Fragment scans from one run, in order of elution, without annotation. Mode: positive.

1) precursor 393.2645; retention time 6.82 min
393.260   100, 353.172   17, 307.163   15, 354.171   9, 391.245   8, 333.236   6, 332.194   6, 161.088   5, 185.136   5

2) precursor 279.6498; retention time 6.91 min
184.072   100, 190.961   35, 104.108   32, 172.950   29, 136.931   26, 216.981   22, 198.967   22, 125.000   19, 228.977   17, 180.954   17

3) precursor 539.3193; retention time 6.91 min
483.248   100, 104.107   36, 146.981   24, 337.273   24, 184.071   10, 337.203   10, 502.325   9, 473.201   8, 537.297   8, 503.329   6

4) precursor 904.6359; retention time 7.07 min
313.273   100, 454.291   83, 436.281   27, 455.294   14, 314.273   13, 393.243   13, 437.283   8, 216.061   7, 397.307   6, 282.277   4

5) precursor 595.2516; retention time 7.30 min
595.247   100, 300.991   76, 264.967   35, 282.979   31, 331.214   25, 339.287   24, 313.204   16, 369.232   13, 375.028   12, 387.236   11

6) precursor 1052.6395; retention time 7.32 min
496.340   100, 184.073   30, 497.343   24, 104.107   13, 478.328   6, 498.342   3, 579.280   2

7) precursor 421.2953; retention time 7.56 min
421.292   100, 419.264   8, 335.180   7, 178.052   7, 196.058   7, 147.110   5, 173.131   5, 199.150   5, 137.060   4, 163.146   4

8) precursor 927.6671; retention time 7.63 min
335.189   100, 353.199   70, 595.403   26, 317.178   18, 336.193   18, 354.203   14, 613.413   11, 371.210   11, 631.424   9, 596.406   9

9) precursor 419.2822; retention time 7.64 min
335.191   100, 417.262   24, 317.177   23, 353.199   23, 151.075   17, 191.107   17, 205.121   13, 359.253   11, 177.087   10, 164.077   8

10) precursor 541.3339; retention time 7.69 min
485.264   100, 104.107   37, 339.289   22, 146.982   18, 504.344   9, 475.212   6, 486.270   6, 184.074   5, 441.238   5, 161.107   3

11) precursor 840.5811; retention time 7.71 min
544.338   100, 485.265   88, 104.108   34, 545.340   30, 486.268   24, 487.273   6, 546.347   4, 146.981   4, 339.289   3, 105.111   3

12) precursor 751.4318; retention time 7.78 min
751.426   100, 104.109   13, 308.091   12, 393.258   11, 501.223   10, 179.046   9, 343.223   9, 427.288   8, 433.258   7, 144.082   7

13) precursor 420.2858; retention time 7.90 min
420.281   100, 359.259   91, 405.323   54, 175.123   35, 187.126   26, 157.105   19, 165.092   18, 343.197   17, 331.222   17, 239.154   15

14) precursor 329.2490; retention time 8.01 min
240.268   100, 91.055   47, 310.312   4, 133.103   4, 105.065   4, 271.237   3, 215.078   3, 241.275   3, 119.085   3, 123.053   3

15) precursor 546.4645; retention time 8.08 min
514.435   100, 128.107   79, 515.440   35, 370.311   18, 496.427   12, 507.245   8, 165.090   7, 187.145   6, 210.973   6, 451.212   6

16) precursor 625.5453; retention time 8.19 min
622.029   100, 623.033   69, 540.005   15, 624.035   14, 477.991   8, 541.010   8, 558.017   7, 295.262   5, 393.970   5, 475.995   5

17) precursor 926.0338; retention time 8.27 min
371.138   100, 484.220   96, 597.307   54, 668.341   32, 456.232   25, 485.225   24, 598.318   23, 372.141   20, 274.086   18, 739.377   18

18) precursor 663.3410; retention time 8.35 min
663.335   100, 349.235   23, 367.177   8, 337.201   7, 337.176   7, 350.239   5, 491.262   5, 494.507   5, 337.105   4, 335.257   4

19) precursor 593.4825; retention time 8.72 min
279.230   100, 280.233   25, 95.086   21, 149.134   20, 109.103   12, 121.097   12, 137.130   11, 261.226   11, 181.154   10, 147.116   10

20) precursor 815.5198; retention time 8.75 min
815.510   100, 490.327   3, 481.263   2, 184.071   2, 491.329   2, 517.291   2, 813.458   1, 485.258   1, 517.201   1, 353.200   1

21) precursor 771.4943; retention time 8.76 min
771.485   100, 351.254   3, 184.075   2, 183.044   2, 337.269   1, 276.122   1, 354.198   1, 317.242   1, 315.158   1, 212.122   1

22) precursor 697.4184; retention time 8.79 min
697.415   100, 639.402   3, 391.245   2, 367.213   2, 135.118   1, 640.413   1, 184.072   1, 361.264   1, 611.307   1, 351.253   1

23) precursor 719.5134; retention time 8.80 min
391.245   100, 351.250   31, 392.250   22, 352.253   6, 331.224   4, 353.266   3, 393.249   3

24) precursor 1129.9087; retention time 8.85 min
359.294   100, 360.297   24, 341.283   15, 323.273   5, 195.137   4, 342.287   3, 249.184   3, 209.153   3, 361.301   3, 263.200   3

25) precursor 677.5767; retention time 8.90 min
351.250   100, 265.252   17, 352.253   14, 283.262   12, 247.241   12, 266.255   3, 149.131   3, 163.148   3, 195.174   3, 153.127   3

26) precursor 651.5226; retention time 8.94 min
351.250   100, 352.254   20, 323.255   10, 337.271   7, 324.258   2, 353.255   2, 336.174   2

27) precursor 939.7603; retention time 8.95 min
639.487   100, 357.230   50, 640.490   37, 339.220   17, 375.241   12, 358.234   9, 641.493   9, 340.225   3, 376.245   2

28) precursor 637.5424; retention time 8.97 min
337.270   100, 323.254   46, 338.274   21, 357.231   17, 339.221   15, 324.258   9, 375.240   3, 358.234   3, 339.278   2, 321.209   2

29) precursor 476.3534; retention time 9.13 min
165.091   100, 164.083   14, 440.326   13, 166.095   11, 458.338   10, 205.123   9, 441.333   4, 459.340   4, 137.097   3, 191.107   3

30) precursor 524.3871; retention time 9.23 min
184.072   100, 333.210   56, 197.118   46, 188.112   24, 356.241   21, 315.205   19, 98.977   15, 113.058   15, 222.059   14, 334.215   14

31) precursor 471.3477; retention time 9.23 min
196.059   100, 178.050   64, 321.275   20, 197.061   13, 372.252   10, 153.039   9, 160.043   8, 179.052   5, 134.060   5, 447.215   5

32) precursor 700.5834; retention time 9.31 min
363.286   100, 360.278   39, 360.780   18, 190.130   9, 364.289   9, 199.135   8, 361.281   5, 359.256   2

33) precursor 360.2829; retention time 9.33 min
321.209   100, 190.129   92, 169.125   54, 178.129   42, 181.123   41, 160.118   40, 98.976   40, 268.296   40, 151.113   37, 91.055   22

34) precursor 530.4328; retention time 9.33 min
190.130   100, 199.135   35, 321.209   34, 360.278   31, 181.124   26, 360.780   18, 379.254   7, 98.975   6, 191.134   6, 169.123   6

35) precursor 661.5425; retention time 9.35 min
321.239   100, 322.242   18, 363.286   15, 364.290   3

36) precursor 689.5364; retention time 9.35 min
349.235   100, 350.240   24, 363.289   17, 371.190   13, 199.131   8, 360.277   7, 351.248   5, 369.192   5, 347.308   5, 364.204   5

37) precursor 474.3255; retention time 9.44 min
196.060   100, 178.049   66, 160.039   19, 197.062   10, 134.060   8, 179.052   6, 132.045   5, 153.042   5, 161.043   2

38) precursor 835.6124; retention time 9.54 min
485.360   100, 486.363   28, 373.235   16, 484.350   16, 374.241   4, 487.370   3, 321.273   3, 483.308   2

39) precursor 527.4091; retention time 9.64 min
189.121   100, 198.127   60, 358.262   50, 377.236   50, 358.765   25, 98.976   25, 378.241   11, 359.268   7, 335.225   6, 321.278   6

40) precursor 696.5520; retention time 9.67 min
358.263   100, 361.271   88, 358.765   42, 198.127   28, 189.122   21, 359.266   11, 377.236   9, 362.274   7, 359.767   3, 360.261   2

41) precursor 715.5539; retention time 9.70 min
377.266   100, 361.271   58, 378.269   22, 362.274   12, 379.274   4, 366.260   3, 358.264   2

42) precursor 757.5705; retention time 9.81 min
377.266   100, 403.282   85, 404.286   29, 378.267   24, 400.252   23, 184.074   18, 375.249   18, 399.248   17, 401.267   12, 403.188   6

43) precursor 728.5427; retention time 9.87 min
377.265   100, 374.258   82, 374.760   36, 197.119   24, 337.205   22, 375.261   12, 243.142   10, 378.270   9, 319.195   7, 337.274   6

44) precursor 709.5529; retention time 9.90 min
377.266   100, 353.266   77, 374.257   40, 355.267   35, 337.203   28, 378.272   19, 374.764   15, 263.240   14, 354.271   13, 197.118   12

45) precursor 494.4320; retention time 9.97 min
155.010   100, 98.984   26, 336.275   18, 187.133   15, 297.210   12, 178.133   10, 477.333   10, 315.223   10, 196.133   7, 144.078   6

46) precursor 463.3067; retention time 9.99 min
463.302   100, 165.091   61, 403.279   52, 149.094   17, 404.279   12, 151.073   9, 166.094   8, 191.104   6, 177.092   6, 183.041   6

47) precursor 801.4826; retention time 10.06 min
801.478   100, 491.258   18, 461.259   10, 449.266   8, 471.344   8, 551.280   7, 492.264   7, 333.207   5, 426.271   4, 443.250   4

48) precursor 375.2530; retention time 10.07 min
375.251   100, 120.082   16, 335.196   10, 317.176   10, 331.194   8, 189.008   7, 107.086   7, 186.018   7, 113.062   7, 281.087   7

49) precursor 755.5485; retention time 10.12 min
375.250   100, 403.281   41, 376.254   20, 404.283   11, 377.258   3

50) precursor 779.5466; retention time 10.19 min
399.249   100, 403.281   95, 400.254   39, 401.265   33, 404.284   8, 125.021   5, 375.249   5, 343.256   5, 184.070   4, 401.212   3

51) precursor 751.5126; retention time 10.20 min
375.250   100, 399.251   42, 403.282   33, 592.439   25, 401.260   17, 400.255   15, 376.253   9, 593.437   5, 398.244   4, 402.278   4

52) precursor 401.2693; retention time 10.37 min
401.268   100, 98.975   14, 115.964   10, 382.275   8, 125.020   8, 353.962   7, 361.244   7, 206.971   6, 121.097   6, 151.984   6

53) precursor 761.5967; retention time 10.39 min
379.281   100, 405.297   65, 380.285   24, 406.299   15, 403.278   12, 393.260   9, 375.249   5, 401.265   5, 376.249   4, 402.269   4

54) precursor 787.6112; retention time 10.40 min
405.297   100, 406.300   24, 403.280   16, 184.072   10, 433.292   6, 402.269   5, 401.263   5, 404.282   3, 407.299   2

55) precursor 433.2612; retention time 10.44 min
151.076   100, 433.255   79, 373.233   49, 152.077   22, 107.089   7, 91.053   7, 374.247   6, 95.083   6, 123.117   6, 291.221   5

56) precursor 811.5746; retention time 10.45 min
433.291   100, 434.296   25, 401.265   22, 402.268   5, 435.297   5, 373.232   3

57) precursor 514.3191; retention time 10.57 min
178.049   100, 372.251   78, 412.283   68, 160.038   57, 238.070   52, 134.059   35, 354.241   32, 514.315   28, 373.257   27, 413.287   17

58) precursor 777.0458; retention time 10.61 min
401.266   100, 398.258   17, 402.269   15, 398.760   8, 209.119   6, 218.125   5, 399.261   3

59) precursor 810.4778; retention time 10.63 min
373.181   100, 372.174   43, 330.163   34, 433.202   32, 349.182   31, 374.186   28, 606.409   24, 362.154   23, 301.253   19, 331.169   19

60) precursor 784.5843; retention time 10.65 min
401.266   100, 402.269   57, 403.272   25, 405.297   20, 406.300   5, 404.275   4, 125.021   3, 301.252   2

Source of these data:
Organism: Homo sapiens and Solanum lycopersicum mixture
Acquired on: maXis
Study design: Benchmark dataset of defined mixtures of four extracts (NIST human serum, two human fecal samples, tomato seedling) at different ratios, run in triplicate. Three chromatographic conditions were run on a qTOF to test ordination methods.
Serum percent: 0
Extract: 70/30 methanol/water, SPE Oasis HLB
Material: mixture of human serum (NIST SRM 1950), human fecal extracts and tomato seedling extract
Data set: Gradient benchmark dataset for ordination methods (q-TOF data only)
